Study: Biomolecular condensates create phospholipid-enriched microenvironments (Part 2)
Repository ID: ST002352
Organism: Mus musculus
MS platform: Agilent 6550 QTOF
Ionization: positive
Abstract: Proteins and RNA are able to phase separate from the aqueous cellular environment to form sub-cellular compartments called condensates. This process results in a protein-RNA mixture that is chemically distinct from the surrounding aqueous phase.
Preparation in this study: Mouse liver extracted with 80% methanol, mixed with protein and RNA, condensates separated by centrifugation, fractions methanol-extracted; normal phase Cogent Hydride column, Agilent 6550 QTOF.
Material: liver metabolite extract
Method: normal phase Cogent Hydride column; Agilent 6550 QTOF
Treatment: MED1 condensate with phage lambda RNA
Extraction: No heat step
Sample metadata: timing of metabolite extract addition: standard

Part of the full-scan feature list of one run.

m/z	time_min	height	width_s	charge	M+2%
714.6	1.27	8.2e3	5	-	-
219.2	1.29	1.3e4	8	-	-
31.5	1.31	2.2e4	4	-	-
31.6	1.31	2.2e4	4	-	-
31.5	1.31	1.7e4	4	-	-
1347.1	1.31	1.7e4	4	-	-
1355.5	1.31	7.9e3	4	-	-
1201.4	1.31	7.4e3	4	-	-
586.4	1.32	2.0e4	7	1	-
607.4	1.32	1.4e4	5	-	-
31.4	1.32	1.1e4	4	-	-
923.3	1.34	2.4e4	9	1	-
695.4	1.34	1.2e4	6	-	-
353.3	1.36	3.5e4	5	-	-
171.1	1.36	3.0e4	6	-	-
930.4	1.36	2.7e4	10	1	-
1152.4	1.36	1.9e4	9	1	-
569.4	1.36	1.7e4	5	-	-
438.4	1.36	1.6e4	4	-	-
583.4	1.36	1.5e4	5	-	-
442.4	1.36	1.4e4	4	-	-
363.3	1.36	1.2e4	5	-	-
604.5	1.36	1.2e4	5	-	-
583.4	1.36	1.2e4	4	-	-
465.4	1.36	1.1e4	6	-	-
314.3	1.37	3.4e4	4	-	-
91.1	1.37	3.2e4	4	-	-
279.2	1.37	3.1e4	4	-	-
279.2	1.37	3.0e4	10	-	-
381.3	1.37	2.9e4	5	-	-
367.3	1.37	2.9e4	5	-	-
309.2	1.37	2.3e4	4	-	-
414.4	1.37	2.2e4	4	-	-
309.3	1.37	2.0e4	5	-	-
427.4	1.37	1.6e4	6	-	-
423.4	1.37	1.6e4	5	-	-
384.3	1.37	1.6e4	5	-	-
456.4	1.37	1.5e4	4	-	-
428.4	1.37	1.5e4	5	-	-
321.3	1.37	1.2e4	4	-	-
472.3	1.37	1.2e4	4	-	-
428.3	1.37	1.1e4	4	-	-
295.2	1.39	2.8e4	23	-	-
149.1	1.39	2.7e4	8	-	-
369.3	1.39	2.3e4	4	-	-
221.1	1.39	2.0e4	4	-	-
251.2	1.39	1.9e4	4	-	-
351.2	1.39	1.9e4	4	-	-
413.4	1.39	1.5e4	5	-	-
412.3	1.39	1.4e4	5	-	-
684.6	1.41	2.5e4	4	-	-
427.2	1.41	2.1e4	11	-	-
398.3	1.42	2.7e4	7	-	-
728.6	1.44	2.3e4	5	-	-
337.3	1.44	1.9e4	22	-	-
272.2	1.46	3.1e4	7	-	-
321.3	1.46	2.9e4	6	-	-
323.3	1.46	2.5e4	8	-	-
407.3	1.46	1.3e4	10	-	-
281.2	1.47	2.9e4	12	-	-
673.7	1.47	2.8e4	6	-	-
424.3	1.47	2.6e4	11	-	-
224.2	1.47	2.5e4	7	-	-
109.1	1.49	2.7e4	13	-	-
200.2	1.49	2.5e4	3	-	-
360.2	1.49	2.3e4	11	-	-
346.2	1.49	1.9e4	9	-	-
332.2	1.49	1.5e4	8	-	-
91.1	1.49	1.4e4	11	-	-
135.1	1.49	1.2e4	6	-	-
267.2	1.51	3.5e4	10	-	-
410.4	1.51	3.4e4	5	-	-
333.3	1.51	2.7e4	4	-	-
263.2	1.51	2.5e4	6	-	-
212.2	1.51	2.4e4	7	-	-
274.2	1.51	2.3e4	10	-	-
411.4	1.51	1.8e4	10	-	-
286.2	1.51	1.7e4	9	-	-
212.2	1.51	1.7e4	15	-	-
266.2	1.51	1.4e4	8	-	-
888.4	1.51	1.1e4	11	-	-
121.1	1.52	3.0e4	6	-	-
279.2	1.52	2.6e4	9	-	-
480.3	1.52	2.4e4	9	-	-
326.3	1.52	2.2e4	7	-	-
172.1	1.52	2.2e4	6	-	-
428.4	1.52	2.2e4	5	-	-
230.2	1.52	2.1e4	7	-	-
170.1	1.52	2.1e4	9	-	-
216.1	1.52	2.1e4	7	-	-
256.3	1.52	1.9e4	6	-	-
518.3	1.52	1.6e4	5	-	-
188.1	1.52	1.3e4	5	-	-
425.2	1.52	1.2e4	4	-	-
249.2	1.52	1.1e4	13	-	-
253.2	1.54	2.9e4	13	-	-
237.1	1.54	2.7e4	23	-	-
258.2	1.54	2.7e4	9	-	-
191.2	1.54	2.5e4	7	-	-
384.3	1.54	2.1e4	13	-	-
398.4	1.54	2.1e4	10	-	-
316.2	1.54	2.0e4	6	-	-
265.2	1.54	2.0e4	7	-	-
324.3	1.54	1.9e4	6	-	-
135.1	1.54	1.8e4	9	-	-
414.3	1.54	1.6e4	7	-	-
356.3	1.54	1.4e4	13	-	-
243.1	1.56	3.6e4	12	-	-
314.3	1.56	3.4e4	7	-	-
356.3	1.56	3.3e4	10	-	-
330.3	1.56	3.3e4	3	-	-
342.3	1.56	3.0e4	7	-	-
357.3	1.56	2.8e4	13	-	-
329.2	1.56	2.7e4	8	-	-
422.4	1.56	2.6e4	6	1	-
360.3	1.56	2.5e4	11	-	-
344.3	1.56	2.5e4	13	-	-
367.3	1.56	2.3e4	16	-	-
260.2	1.56	2.1e4	10	-	-
121.1	1.56	2.1e4	14	-	-
243.2	1.56	2.0e4	9	-	-
382.3	1.56	2.0e4	14	-	-
155.1	1.56	1.9e4	8	-	-
197.2	1.56	1.8e4	13	-	-
273.2	1.56	1.8e4	12	-	-
259.1	1.56	1.8e4	9	-	-
320.2	1.56	1.8e4	8	-	-
416.3	1.56	1.7e4	8	-	-
392.3	1.56	1.7e4	7	-	-
125.1	1.56	1.7e4	13	-	-
121.0	1.56	1.6e4	14	-	-
185.1	1.56	1.6e4	13	-	-
423.4	1.56	1.6e4	11	-	-
318.2	1.56	1.6e4	12	-	-
323.3	1.56	1.5e4	12	-	-
207.1	1.56	1.5e4	14	-	-
119.1	1.56	1.5e4	10	-	-
232.2	1.56	1.5e4	11	-	-
221.2	1.56	1.5e4	12	-	-
145.1	1.56	1.4e4	14	-	-
426.4	1.56	1.4e4	12	-	-
171.1	1.56	1.4e4	13	-	-
323.3	1.56	1.4e4	11	-	-
426.4	1.56	1.3e4	14	-	-
147.1	1.56	1.3e4	12	-	-
342.2	1.56	1.2e4	10	-	-
417.3	1.56	1.2e4	7	-	-
278.2	1.56	1.1e4	5	-	-
142.1	1.56	1.0e4	6	-	-
113.0	1.56	9.1e3	13	-	-
334.2	1.56	9.1e3	5	-	-
97.1	1.57	3.6e4	15	-	-
109.1	1.57	3.4e4	12	-	-
253.2	1.57	3.3e4	30	-	-
315.3	1.57	3.2e4	10	-	-
223.2	1.57	3.1e4	12	-	-
301.2	1.57	3.0e4	9	-	-
328.3	1.57	3.0e4	12	-	-
329.3	1.57	3.0e4	11	-	-
237.2	1.57	2.7e4	9	-	-
346.3	1.57	2.6e4	11	1	-
308.2	1.57	2.6e4	13	-	-
137.1	1.57	2.6e4	14	-	-
246.2	1.57	2.6e4	12	-	-
131.1	1.57	2.5e4	14	-	-
358.3	1.57	2.5e4	13	-	-
251.2	1.57	2.4e4	6	-	-
238.2	1.57	2.4e4	6	-	-
383.3	1.57	2.4e4	15	-	-
270.2	1.57	2.4e4	9	-	-
290.2	1.57	2.3e4	7	-	-
153.1	1.57	2.3e4	15	-	-
287.2	1.57	2.3e4	13	-	-
332.2	1.57	2.2e4	13	-	-
411.4	1.57	2.2e4	8	-	-
215.1	1.57	2.2e4	12	-	-
351.2	1.57	2.1e4	23	-	-
287.2	1.57	2.1e4	14	-	-
400.3	1.57	2.1e4	12	-	-
301.2	1.57	2.1e4	10	-	-
267.2	1.57	2.1e4	14	-	-
111.0	1.57	2.1e4	11	-	-
318.2	1.57	2.0e4	12	-	-
397.4	1.57	2.0e4	14	-	-
302.2	1.57	2.0e4	12	-	-
397.3	1.57	1.9e4	14	-	-
273.2	1.57	1.9e4	13	-	-
165.1	1.57	1.8e4	13	-	-
345.1	1.57	1.8e4	10	-	-
123.1	1.57	1.8e4	23	-	-
274.2	1.57	1.7e4	14	-	-
403.2	1.57	1.7e4	6	-	-
329.2	1.57	1.7e4	14	-	-
408.4	1.57	1.6e4	10	-	-
183.1	1.57	1.6e4	13	-	-
357.3	1.57	1.6e4	9	-	-
288.2	1.57	1.6e4	12	-	-
151.1	1.57	1.6e4	10	-	-
409.4	1.57	1.6e4	13	-	-
335.2	1.57	1.5e4	14	-	-
